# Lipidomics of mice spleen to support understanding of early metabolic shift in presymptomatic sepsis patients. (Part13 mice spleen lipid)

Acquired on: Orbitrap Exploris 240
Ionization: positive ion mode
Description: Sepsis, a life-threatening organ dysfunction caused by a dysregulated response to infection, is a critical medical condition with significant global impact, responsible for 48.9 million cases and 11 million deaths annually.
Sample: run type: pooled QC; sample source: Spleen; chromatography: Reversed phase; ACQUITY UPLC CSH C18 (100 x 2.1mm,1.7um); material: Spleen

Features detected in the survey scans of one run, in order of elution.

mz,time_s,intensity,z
822.623,833,6.3e5,-
1043.226,833,5.8e5,1
1322.328,833,5.6e5,1
304.300,833,4.1e5,-
570.458,833,4.1e5,-
224.128,833,3.8e5,-
1192.238,833,3.3e5,-
1082.255,833,4.6e6,1
1054.221,833,1.8e6,1
1068.240,833,1.3e6,1
1115.357,833,7.6e5,-
685.517,833,5.9e5,-
610.625,833,4.1e5,-
698.255,834,3.2e6,-
699.256,834,2.6e6,1
684.569,834,1.8e6,-
1286.272,834,1.7e6,-
1117.332,835,1.5e6,1
1341.337,835,1.4e6,1
621.602,835,8.3e5,-
827.701,835,7.3e5,-
1247.356,836,3.1e6,-
1185.311,836,3.1e6,1
1206.324,836,2.3e6,-
1135.344,836,1.9e6,-
1164.282,836,1.6e6,1
305.591,836,1.4e6,-
305.342,836,1.4e6,-
227.452,836,1.1e6,-
642.580,836,8.4e5,-
357.067,836,6.7e5,-
445.120,836,5.7e5,-
203.086,836,4.3e6,-
1176.299,836,4.0e6,1
359.029,836,4.0e6,-
1172.306,836,3.9e6,1
1187.313,836,3.9e6,1
1312.195,836,3.6e6,1
299.062,836,3.2e6,1
1207.320,836,3.0e6,-
1224.194,836,2.8e6,3
285.010,836,2.6e6,-
1368.263,836,2.3e6,1
1205.327,836,1.8e6,-
1285.274,836,1.7e6,-
1278.508,836,1.5e6,-
1088.322,836,1.5e6,-
305.092,836,1.5e6,-
429.089,836,1.4e6,-
1140.207,836,1.3e6,1
1234.357,836,1.3e6,1
225.043,836,1.0e6,-
1281.312,836,9.0e5,-
355.070,837,4.2e6,-
1310.196,837,2.4e6,1
268.979,837,2.2e6,-
1162.283,837,1.7e6,-
1287.272,837,1.6e6,-
1371.363,837,1.4e6,-
1367.259,837,1.2e6,-
305.841,837,1.1e6,-
361.026,837,7.5e5,-
1333.221,838,1.5e6,-
1382.289,838,4.3e6,-
963.252,838,1.9e6,-
1388.288,838,1.1e6,-
1082.377,839,4.0e6,1
1443.257,839,3.5e6,-
738.550,839,3.2e6,-
964.252,839,2.1e6,1
828.649,839,1.8e6,-
982.296,839,1.8e6,1
936.306,839,1.6e6,-
937.307,839,1.6e6,-
1081.361,839,1.6e6,-
938.305,839,1.6e6,1
1279.224,839,1.5e6,-
1298.234,839,1.4e6,-
1284.272,839,1.2e6,-
360.029,839,1.0e6,-
1281.224,839,9.3e5,-
1112.339,840,4.6e6,-
564.644,840,4.5e6,1
1323.324,840,3.0e6,1
998.289,840,1.8e6,1
1264.204,840,1.2e6,1
1356.254,840,1.0e6,-
1340.334,840,1.0e6,-
750.558,840,9.6e5,-
709.515,840,9.2e5,-
684.203,840,5.0e5,-
1392.189,840,1.1e6,-
723.532,840,8.0e5,-
1308.297,840,7.6e5,1
669.543,840,4.5e5,-
304.300,840,4.1e5,-
808.622,841,8.6e5,-
1288.270,841,7.0e5,-
664.588,841,6.1e5,-
300.145,841,5.8e5,-
1158.364,841,5.5e5,-
224.128,841,3.6e5,-
758.222,841,3.4e5,-
297.083,841,3.2e5,-
512.416,841,3.2e5,-
1140.734,842,1.7e6,1
776.653,842,1.5e6,1
966.316,842,1.3e6,-
967.317,842,1.3e6,1
802.668,842,1.2e6,1
686.440,842,6.3e5,-
1067.645,842,6.2e5,1
1248.286,842,5.7e5,-
1177.037,842,5.7e5,-
1280.311,842,5.4e5,-
1217.237,842,3.3e5,-
1134.348,842,3.0e6,-
1102.318,842,2.5e6,1
1081.237,842,2.1e6,1
1117.337,842,2.0e6,1
1207.301,842,2.0e6,1
1080.240,842,1.9e6,-
1199.138,842,1.8e6,1
1095.217,842,1.6e6,1
1197.140,842,1.3e6,1
1161.183,842,1.1e6,1
1202.225,842,1.1e6,1
1079.235,842,1.1e6,-
1159.183,842,9.8e5,1
1039.250,842,8.1e5,-
1136.345,842,8.1e5,1
1212.282,842,6.3e5,-
876.267,842,6.2e5,1
1178.383,842,6.2e5,-
949.199,842,5.1e5,1
1345.242,842,4.2e5,-
1251.293,842,3.9e5,-
666.687,843,1.6e6,1
288.922,843,6.3e5,-
812.698,843,3.8e5,-
593.598,844,1.5e6,1
1375.359,844,3.2e5,-
966.226,844,1.9e6,-
967.226,844,1.9e6,1
1228.298,844,9.3e5,1
1479.243,844,9.3e5,-
828.685,844,5.3e5,1
615.580,844,3.6e5,-
685.436,845,1.1e6,-
1132.275,845,3.6e5,1
878.700,845,8.2e5,1
653.549,845,5.3e5,-
631.566,845,4.9e5,-
672.593,845,4.4e5,-
833.606,845,4.0e5,-
624.236,845,3.8e5,1
648.593,846,6.6e5,-
701.409,846,5.7e5,-
1157.183,846,5.3e5,1
884.713,846,5.3e5,-
1299.347,846,5.2e5,1
1142.198,846,4.5e5,-
793.613,846,3.6e5,-
1144.273,847,4.2e6,1
1158.289,847,3.1e6,1
634.614,847,1.5e6,1
1251.226,847,1.2e6,1
1250.224,847,9.2e5,-
1137.172,847,9.1e5,1
852.685,847,6.7e5,1
758.606,847,6.5e5,-
656.596,847,6.3e5,-
1143.263,847,5.7e5,-
1011.252,847,5.6e5,1
1100.218,847,5.3e5,1
707.703,847,5.3e5,-
1166.283,847,4.6e5,-
616.603,847,3.9e5,-
1124.193,847,3.4e5,-
698.256,847,3.4e5,1
1136.253,847,4.2e6,-
1190.311,847,2.8e6,1
1262.356,847,1.6e6,1
648.629,847,1.2e6,1
982.253,847,1.1e6,1
1117.366,847,6.2e5,-
1334.219,847,5.3e5,-
1010.252,847,5.2e5,-
608.598,847,4.8e5,-
1196.315,847,4.2e5,-
674.608,847,4.2e5,-
1307.292,847,3.5e5,-
670.611,847,3.4e5,-
1024.340,848,1.0e6,1
1052.373,848,9.1e5,1
1140.213,848,8.7e5,1
1417.284,848,7.7e5,-
1038.348,848,6.2e5,1
1101.305,848,5.1e5,-
628.195,848,3.5e5,-
1100.302,848,3.4e5,-
361.366,848,3.4e5,-
565.567,849,6.0e5,-
1156.184,849,5.3e5,-
1481.241,849,4.7e5,-
834.638,849,4.6e5,-
1347.154,849,4.1e5,1
630.580,849,3.9e5,-
918.695,849,3.8e5,-
798.682,849,3.8e6,1
1204.238,849,3.0e6,-
820.664,849,2.5e6,1
1202.226,849,8.2e5,-
1476.242,849,7.7e5,-
685.538,849,5.6e5,-
695.559,849,4.3e5,-
836.637,849,3.4e5,-
1225.301,850,4.4e6,1
1224.306,850,3.2e6,-
1271.257,850,2.7e6,-
680.583,850,1.5e6,1
770.258,850,1.2e6,-
1203.227,850,1.1e6,-
771.259,850,9.6e5,-
690.604,850,8.8e5,-
1273.255,850,7.4e5,-
984.295,850,6.0e5,-
854.698,850,4.9e5,-
888.304,851,2.1e6,1
844.679,851,1.9e6,1
764.574,851,1.0e6,-
1447.382,851,6.6e5,-
1280.368,851,2.8e6,1
1444.374,851,6.0e5,-
1296.102,852,2.6e6,-
1294.106,852,1.9e6,-
1140.733,852,1.9e6,1
758.258,852,1.8e6,1
268.979,852,1.8e6,-
1265.331,852,1.2e6,-
818.663,852,9.5e5,-
1296.525,853,3.6e6,1
1321.379,853,2.4e6,-
359.028,853,2.3e6,-
1296.624,853,2.1e6,1
299.062,853,2.0e6,-
1294.624,853,1.7e6,-
355.070,853,1.6e6,-
1279.342,853,1.6e6,-
324.097,853,1.2e6,-
429.089,853,1.1e6,-
323.597,853,1.0e6,-
323.847,853,9.6e5,-
634.614,853,9.0e5,-
324.346,853,8.5e5,-
227.449,853,8.3e5,-
324.336,853,7.3e5,-
1366.445,853,6.9e5,-
926.267,853,6.0e5,-
1260.326,853,3.7e6,1
837.682,853,3.0e6,1
203.086,853,2.0e6,-
1259.328,853,1.9e6,-
285.010,853,1.4e6,-
1268.345,853,8.7e5,-
1212.270,853,6.9e5,-
482.405,853,6.7e5,-
1308.381,853,6.3e5,-
225.043,853,4.5e5,-
1311.384,854,5.0e5,-
1360.307,855,1.1e6,-
1161.348,855,1.3e6,1
1072.306,855,8.1e5,-
1412.380,855,4.9e5,-
1277.412,855,4.8e5,1
983.260,855,3.5e5,-
642.602,856,1.2e6,-
341.305,856,1.1e6,-
1232.040,856,9.9e5,-
597.546,856,9.1e5,1
687.513,856,9.1e5,1
313.274,856,7.9e5,-
749.485,856,4.9e5,-
1444.372,856,4.0e5,1
674.608,856,3.9e5,-
1271.258,857,3.2e6,-
656.619,857,1.7e6,1
750.408,857,1.3e6,1
548.504,857,6.4e5,-
1253.331,857,3.5e5,-
1112.340,857,2.4e6,-
1310.301,857,1.0e6,1
1328.318,857,8.6e5,-
1242.081,857,7.3e5,1
1308.301,857,6.2e5,1
1147.265,857,4.3e5,-
1113.340,858,2.9e6,-
1122.241,858,1.9e6,1
894.696,858,1.8e6,1
645.543,858,1.6e6,1
1115.226,858,1.6e6,-
1100.327,858,1.0e6,1
1099.326,858,9.4e5,-
1084.306,858,8.6e5,1
285.010,858,8.2e5,-
1098.322,858,6.7e5,-
1341.333,858,5.6e5,1
684.204,858,3.9e5,1
950.802,858,3.5e5,-
593.598,858,3.5e5,-
1417.376,858,3.4e5,-
614.484,858,3.2e5,-
1156.393,859,3.5e6,1
1115.195,859,2.1e6,-
1115.516,859,2.0e6,1
640.588,859,1.9e6,1
1116.482,859,1.7e6,-
1155.381,859,1.7e6,-
299.062,859,1.4e6,-
1037.270,859,1.3e6,1
778.589,859,1.1e6,1
721.595,859,1.1e6,1
359.029,859,1.1e6,-
1141.366,859,1.1e6,-
355.070,859,1.1e6,-
716.641,859,8.1e5,1
1159.288,859,6.4e5,1
661.517,859,6.3e5,-
1115.148,859,5.9e5,3
1192.259,859,4.9e5,-
429.089,859,4.2e5,-
278.843,859,4.1e5,-
278.593,859,3.9e5,-
1099.214,859,3.5e5,-
388.254,859,3.3e5,-
279.093,859,3.3e5,-
666.604,859,8.8e5,1
671.559,859,5.6e5,-
360.029,859,5.0e5,-
526.432,859,4.7e5,-
848.515,859,3.7e5,-
624.236,859,3.7e5,-
698.255,859,3.5e5,-
1186.358,860,3.2e6,1
950.285,860,1.1e6,1
770.258,860,3.6e5,-
1281.305,861,1.9e6,1
744.593,861,1.7e6,1
1010.324,861,1.2e6,1
749.548,861,8.7e5,-
1338.382,861,6.7e5,1
1146.265,861,5.3e5,-
610.661,861,3.9e5,-
1193.257,861,3.5e5,1
1280.306,861,1.5e6,-
1372.268,862,3.6e5,-
772.274,863,1.6e6,1
732.582,863,3.8e5,-
1100.305,863,3.6e5,-
1374.362,863,3.6e5,-
1482.237,863,3.3e5,-
686.585,863,3.8e6,1
707.704,863,3.2e6,1
1318.232,863,2.5e6,1
870.695,863,1.2e6,1
1476.241,863,9.9e5,-
693.689,863,8.3e5,1
1296.271,863,6.1e5,1
749.750,863,4.3e5,-
1102.305,863,3.6e5,-
706.683,863,3.6e5,-
1460.313,863,3.5e5,-
1477.242,864,1.5e6,1
1292.215,864,7.6e5,1
1281.373,864,6.4e5,1
1280.376,864,4.1e5,-
892.244,864,3.2e6,1
604.603,864,3.0e6,1
695.702,864,2.6e6,1
794.687,864,8.9e5,-
1176.212,864,8.3e5,1
850.654,864,8.0e5,1
1232.273,864,7.5e5,1
660.570,864,7.4e5,1
1354.257,864,6.3e5,1
681.688,864,5.8e5,-
1306.399,864,5.6e5,1
966.317,864,3.7e5,1
1333.225,865,5.7e5,-
990.408,865,4.8e5,-
1272.260,866,1.7e6,1
817.716,866,8.1e5,1
1248.331,866,4.2e5,1
906.260,866,3.6e6,1
1262.355,866,2.4e6,1
1481.241,866,7.2e5,-
638.656,866,7.1e5,-
565.567,866,6.0e5,-
432.280,866,4.4e5,-
528.410,866,3.6e5,-
